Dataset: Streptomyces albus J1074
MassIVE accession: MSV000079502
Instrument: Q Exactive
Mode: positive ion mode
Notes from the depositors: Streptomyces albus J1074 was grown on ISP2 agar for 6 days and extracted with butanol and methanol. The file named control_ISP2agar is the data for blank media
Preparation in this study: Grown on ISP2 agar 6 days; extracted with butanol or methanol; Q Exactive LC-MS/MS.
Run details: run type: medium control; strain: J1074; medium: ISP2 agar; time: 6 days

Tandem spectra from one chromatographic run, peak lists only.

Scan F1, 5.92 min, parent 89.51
87.0046	100
87.5055	2

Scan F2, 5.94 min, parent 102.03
85.0182	3
88.0237	100
90.0014	4
91.0013	5

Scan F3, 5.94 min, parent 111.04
87.0045	6
88.0047	100
97.0099	25

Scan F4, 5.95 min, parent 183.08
90.9482	8
97.9691	4
105.0338	84
113.9639	100
130.9663	5
131.9743	17
141.9585	37
155.9745	6
159.9691	16
183.0804	21

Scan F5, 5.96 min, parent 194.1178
82.9338	3
118.9549	2
135.0440	42
141.9703	18
142.9777	2
149.0587	1
156.9570	1
170.9728	26
188.9238	2
194.1173	100

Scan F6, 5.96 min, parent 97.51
86.0068	100
88.9530	5
90.9483	7
95.0122	5

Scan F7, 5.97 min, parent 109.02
81.0705	11
86.0070	100
88.9529	6
95.0123	6

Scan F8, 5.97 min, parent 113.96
90.9482	100
91.0015	10
91.0579	3
96.0808	8
108.9583	2
113.9638	81

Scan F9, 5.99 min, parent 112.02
88.0047	5
88.9528	8
89.0024	100
98.0076	37

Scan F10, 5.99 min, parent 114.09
90.9482	66
91.0016	4
96.0812	6
97.0650	2
114.0916	100

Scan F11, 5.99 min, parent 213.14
83.0860	7
88.0762	100
112.9116	3
185.0700	5
213.1429	15

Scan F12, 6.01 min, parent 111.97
88.0048	6
88.9529	6
89.0025	100
97.0100	4
98.0077	28
111.9687	3

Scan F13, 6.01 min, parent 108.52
80.0581	2
81.0704	9
85.0073	13
86.0069	100
88.9527	4
95.0120	3

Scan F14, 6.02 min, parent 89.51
87.0045	100
87.5061	2

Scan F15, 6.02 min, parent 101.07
83.0496	100
84.0894	7
89.0024	79
90.0012	30
98.0076	23
98.0182	4
99.0066	5
101.0713	58

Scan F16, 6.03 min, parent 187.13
83.0862	22
84.9605	22
88.0221	100
116.9518	26
117.9596	14
118.9676	11
119.9752	7
163.9404	9
177.0180	10
187.1262	72

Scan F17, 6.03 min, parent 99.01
81.0704	26
87.0045	100
88.0047	42
90.9481	14
96.0096	6
97.0099	12

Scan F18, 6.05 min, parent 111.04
87.0046	8
88.0047	100
97.0099	35

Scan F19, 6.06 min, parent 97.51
86.0068	100
88.9530	6
95.0123	4

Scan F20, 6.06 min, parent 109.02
81.0703	11
86.0069	100
95.0123	4

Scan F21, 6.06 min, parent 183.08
90.9481	8
105.0338	79
113.9639	100
130.9665	4
131.9743	18
141.9586	36
155.9745	8
159.9691	18
177.9568	4
183.0804	20

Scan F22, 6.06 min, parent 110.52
87.0046	100
88.0047	39
90.9481	5
96.0098	5
97.0100	11

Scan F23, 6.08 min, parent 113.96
90.9481	100
91.0016	13
96.0811	8
97.0659	2
108.9586	3
113.9639	73

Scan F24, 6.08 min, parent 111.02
87.0045	10
88.0047	100
97.0099	31

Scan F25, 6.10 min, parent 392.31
149.0232	100
150.0266	48
167.0335	5
168.0367	2
236.1619	13
250.1778	7
264.1936	2
392.3132	34

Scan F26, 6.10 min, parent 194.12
82.9340	1
107.0498	1
135.0440	35
141.9706	14
152.9623	1
170.9730	15
194.1174	100

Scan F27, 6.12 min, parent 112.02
88.0046	6
88.9527	5
89.0024	100
98.0076	27

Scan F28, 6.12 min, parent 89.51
87.0046	100
87.5062	3

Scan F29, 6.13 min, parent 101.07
83.0496	100
84.0894	6
89.0025	79
90.0012	26
98.0077	25
101.0714	52

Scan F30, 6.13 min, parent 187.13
83.0861	14
84.9602	15
88.0220	100
116.9518	20
117.9601	5
118.9675	10
119.9756	12
134.9623	6
142.0688	4
187.1265	65

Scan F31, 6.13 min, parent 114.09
81.9964	3
90.9481	73
91.0015	8
91.0579	2
96.0813	5
108.9588	5
114.0915	100

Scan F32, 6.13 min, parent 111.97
88.0048	6
88.9528	6
89.0024	100
98.0077	29
111.9686	3

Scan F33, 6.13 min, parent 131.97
86.0969	92
88.0048	96
89.0025	42
90.9038	100
97.0101	33
99.0034	24
113.9637	28
115.9642	29
121.9663	76
122.0193	62

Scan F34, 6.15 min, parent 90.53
84.9463	13
87.0044	3
88.0047	100

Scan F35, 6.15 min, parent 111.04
87.0045	8
88.0047	100
97.0099	33

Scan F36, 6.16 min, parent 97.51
86.0070	100
87.0477	4
88.9529	15
90.9480	14

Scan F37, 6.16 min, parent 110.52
87.0045	100
88.0047	36
90.9481	5
96.0097	4
97.0099	9

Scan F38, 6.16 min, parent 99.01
81.0704	28
87.0045	100
88.0047	40
90.9481	15
96.0098	6
97.0099	14

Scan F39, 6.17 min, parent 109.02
81.0705	9
86.0069	100
88.9529	4
95.0120	7

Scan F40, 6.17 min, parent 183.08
90.9481	7
97.9692	5
105.0338	93
113.9639	100
131.9742	18
141.9586	36
155.9747	10
159.9690	20
177.9561	4
183.0805	25

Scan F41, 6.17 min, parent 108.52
80.0582	2
81.0705	12
85.0073	16
86.0069	100
88.9529	3
95.0122	4

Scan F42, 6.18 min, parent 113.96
86.0604	2
90.9482	100
91.0012	12
96.0811	4
100.0061	2
108.9586	3
113.9638	78

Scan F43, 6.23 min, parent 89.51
87.0045	100
87.5059	3

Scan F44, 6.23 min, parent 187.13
83.0861	19
84.9603	15
88.0220	100
116.9519	23
117.9598	11
118.9676	11
142.0685	5
159.0078	10
163.9399	5
187.1261	59

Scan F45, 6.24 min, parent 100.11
82.0737	3
83.0861	74
86.0042	15
88.0047	47
89.0024	100
95.0092	3
97.0100	14
98.0077	31
100.1124	26

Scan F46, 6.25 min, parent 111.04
87.0046	6
88.0048	100
97.0099	39
106.0151	2

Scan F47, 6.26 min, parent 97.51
86.0069	100
88.9529	6

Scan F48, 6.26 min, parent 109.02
81.0704	12
86.0070	100
88.9530	6
95.0121	8

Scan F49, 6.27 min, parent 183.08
90.9481	8
97.9693	5
105.0338	67
113.9639	100
130.9662	4
131.9742	17
141.9586	35
155.9746	7
159.9691	17
183.0804	16

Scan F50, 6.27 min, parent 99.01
81.0705	22
87.0046	100
88.0047	46
90.9482	11
96.0098	5
97.0099	16

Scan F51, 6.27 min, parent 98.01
86.0069	3
87.0045	100
90.9484	13

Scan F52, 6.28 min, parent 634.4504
85.1017	18
87.0446	13
89.0602	100
121.0648	19
133.0860	65
147.0805	10
165.0909	13
177.1122	9
247.2057	33
291.2316	32

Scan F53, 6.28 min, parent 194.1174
82.9338	1
107.0490	2
135.0440	37
141.9705	11
147.9570	1
157.8407	1
170.9730	14
177.1776	1
194.1174	100

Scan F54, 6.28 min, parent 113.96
81.9964	2
86.0607	2
90.9482	100
91.0014	33
96.0812	4
97.0655	3
100.0058	3
108.9587	3
113.9639	89

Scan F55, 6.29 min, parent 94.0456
80.0350	34
82.0143	100
83.0149	3
91.0010	4
91.9999	2

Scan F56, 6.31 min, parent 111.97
88.0048	7
88.9530	3
89.0025	100
97.0100	3
98.0077	33
111.9687	2

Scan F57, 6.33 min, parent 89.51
87.0045	100
87.5061	3

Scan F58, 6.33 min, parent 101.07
83.0497	100
83.0860	3
84.0894	6
87.0019	3
89.0024	74
90.0013	18
98.0076	25
101.0713	66

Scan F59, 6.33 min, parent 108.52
81.0706	13
85.0073	11
86.0070	100
88.9529	3
95.0119	3

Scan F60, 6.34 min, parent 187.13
83.0861	10
84.9603	11
88.0221	100
116.9517	23
117.9598	17
118.9677	11
119.9756	9
159.0081	8
163.9400	5
187.1263	60

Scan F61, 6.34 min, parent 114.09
81.9964	1
90.9482	62
91.0015	8
91.0579	2
96.0810	4
97.0652	2
108.9585	4
114.0916	100

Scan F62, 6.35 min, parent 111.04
87.0045	6
88.0048	100
97.0100	39

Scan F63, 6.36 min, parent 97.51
86.0069	100
88.9532	7
90.9482	16
95.0124	9

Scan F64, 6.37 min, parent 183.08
90.9482	8
97.9691	5
105.0338	85
113.9639	100
131.9743	18
141.9586	39
155.9747	8
159.9690	17
177.9560	5
183.0805	22

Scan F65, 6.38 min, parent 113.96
86.0605	3
90.9482	100
91.0015	29
91.0580	3
96.0811	11
97.0650	2
100.0062	2
108.9585	2
113.9639	70

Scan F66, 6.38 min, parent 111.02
87.0046	7
88.0048	100
97.0099	37
106.0151	2

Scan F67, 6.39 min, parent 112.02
88.0047	7
88.9530	3
89.0024	100
98.0077	32

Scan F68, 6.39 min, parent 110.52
87.0046	100
88.0047	42
90.9482	5
96.0096	3
97.0099	15

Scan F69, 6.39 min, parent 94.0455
80.0350	43
82.0144	100
83.0151	3
94.0416	3

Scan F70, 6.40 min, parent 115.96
88.0763	37
92.9485	100
92.9994	39
93.0371	49
98.0716	12

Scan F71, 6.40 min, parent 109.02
81.0704	7
86.0069	100
88.9530	3
95.0121	3

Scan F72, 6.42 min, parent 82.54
80.0350	100

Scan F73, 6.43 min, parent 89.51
87.0045	100
87.5063	3

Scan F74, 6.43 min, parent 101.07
83.0497	100
84.0896	18
89.0024	64
90.0014	24
98.0076	29
99.0065	8
101.0714	81

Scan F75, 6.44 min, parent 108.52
80.0578	2
81.0704	6
85.0074	14
86.0069	100
88.9528	5

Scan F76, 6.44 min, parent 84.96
84.9119	2
84.9602	100
85.0290	9
85.0402	4
85.0513	4
85.0653	12
85.0767	2

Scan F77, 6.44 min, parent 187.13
83.0861	18
84.9601	14
88.0220	100
116.9517	26
117.9596	20
118.9675	16
119.9752	12
159.0073	12
163.9404	12
187.1265	70

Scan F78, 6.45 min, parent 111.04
87.0046	7
88.0048	100
97.0100	30

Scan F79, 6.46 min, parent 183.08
90.9482	8
97.9691	5
105.0338	74
113.9639	100
131.9743	16
141.9586	38
155.9745	11
159.9690	17
177.9566	5
183.0805	20

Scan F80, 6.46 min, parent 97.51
83.0427	5
86.0069	100
88.9533	6
90.9482	9

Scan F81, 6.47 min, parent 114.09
81.9964	3
90.9482	58
91.0012	6
91.0577	1
96.0812	4
97.0653	1
108.9586	3
114.0916	100

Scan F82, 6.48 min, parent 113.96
90.9481	100
91.0013	10
91.0578	3
96.0812	8
97.0652	2
108.9583	7
113.9639	72

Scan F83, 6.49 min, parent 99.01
81.0704	26
87.0046	100
88.0047	53
90.9482	10
96.0098	5
97.0099	14

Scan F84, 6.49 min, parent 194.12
103.0244	1
108.9610	1
111.9685	1
135.0441	30
141.9704	10
142.9787	1
170.9729	14
194.1173	100

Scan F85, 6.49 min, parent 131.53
86.0969	13
88.0048	100
90.9037	35
97.0099	33
103.9559	5
113.9640	11
115.9642	26
116.9721	5
121.9663	29
122.0193	10

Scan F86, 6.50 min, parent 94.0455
80.0349	26
82.0144	100
83.0151	3
91.0014	4

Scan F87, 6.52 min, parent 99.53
81.0705	12
83.0860	5
87.0045	2
88.0047	100
97.0099	37

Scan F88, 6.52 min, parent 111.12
88.0047	100
97.0099	30

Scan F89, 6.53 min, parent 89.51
87.0046	100
87.5063	2

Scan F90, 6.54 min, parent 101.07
83.0497	95
84.0893	9
89.0024	100
90.0011	30
98.0077	21
99.0065	6
101.0714	73

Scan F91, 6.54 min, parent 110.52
87.0046	100
88.0047	49
90.9481	5
96.0098	4
97.0099	14

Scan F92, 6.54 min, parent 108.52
81.0705	7
85.0074	14
86.0069	100
88.9529	3
95.0122	3

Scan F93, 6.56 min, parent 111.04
87.0045	5
88.0047	100
97.0099	39

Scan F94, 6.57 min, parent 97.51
86.0070	100
88.9530	6
90.9481	21

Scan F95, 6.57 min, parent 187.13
83.0861	14
84.9602	12
88.0221	100
116.9520	40
117.9595	27
118.9675	21
119.9753	13
159.0077	11
163.9649	11
187.1264	78

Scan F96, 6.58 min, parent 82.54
80.0349	100

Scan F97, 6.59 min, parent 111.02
87.0046	7
88.0047	100
97.0100	39

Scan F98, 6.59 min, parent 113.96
81.9965	9
86.0606	3
90.9482	100
91.0014	42
91.0581	3
96.0813	10
100.0065	8
108.9587	5
113.9639	75

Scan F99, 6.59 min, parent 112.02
88.0047	7
89.0024	100
97.0100	2
98.0077	29

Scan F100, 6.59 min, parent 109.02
81.0705	10
86.0069	100
88.9529	4
95.0122	4

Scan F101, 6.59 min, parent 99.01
81.0705	22
87.0046	100
88.0048	62
90.9482	11
96.0098	5
97.0099	17

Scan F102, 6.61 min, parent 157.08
83.0498	4
83.0861	4
92.9485	5
95.0855	4
97.1019	4
115.9644	100
121.1009	4
133.9748	13
139.1119	6
157.0837	80

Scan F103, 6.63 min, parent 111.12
88.0047	100
97.0099	28
98.9618	2

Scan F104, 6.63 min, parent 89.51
87.0045	100
87.5061	2

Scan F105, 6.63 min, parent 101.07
83.0496	98
84.0894	7
89.0024	100
90.0010	34
93.0426	4
98.0076	40
101.0713	93

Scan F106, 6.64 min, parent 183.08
90.9482	8
97.9692	5
105.0338	65
113.9639	100
131.9742	19
141.9585	41
155.9747	8
159.9690	17
177.9559	6
183.0804	19

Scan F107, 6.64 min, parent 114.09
90.9482	67
91.0013	8
91.0580	2
96.0812	4
108.9586	3
114.0916	100

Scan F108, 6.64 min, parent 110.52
87.0046	100
88.0047	62
90.9482	5
96.0097	3
97.0099	16

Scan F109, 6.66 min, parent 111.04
87.0045	6
88.0047	100
97.0099	36

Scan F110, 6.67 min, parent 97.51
86.0069	100
88.9528	10
90.9483	7
95.0120	5

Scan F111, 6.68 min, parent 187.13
83.0860	19
84.9602	12
88.0221	100
116.9519	47
117.9595	25
118.9676	20
119.9753	14
134.9625	6
159.0085	7
187.1264	83

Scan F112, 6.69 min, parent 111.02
87.0045	6
88.0047	100
97.0099	34

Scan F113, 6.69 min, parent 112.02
88.0048	6
88.9529	2
89.0024	100
98.0076	29

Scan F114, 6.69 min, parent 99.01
81.0705	21
84.9463	3
87.0045	100
88.0047	61
90.9482	11
96.0096	5
97.0099	20

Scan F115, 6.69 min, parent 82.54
80.0350	100
82.5379	20

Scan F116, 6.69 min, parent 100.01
82.0738	5
83.0861	49
86.0041	4
88.0047	100
89.0025	61
97.0100	37
98.0076	17

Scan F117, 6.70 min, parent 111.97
88.0048	9
88.9529	4
89.0024	100
98.0076	34

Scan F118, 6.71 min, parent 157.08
92.9485	5
93.0703	4
97.0653	4
97.1019	4
111.0807	4
115.9643	100
133.9744	17
139.0759	4
139.1118	5
157.0837	61
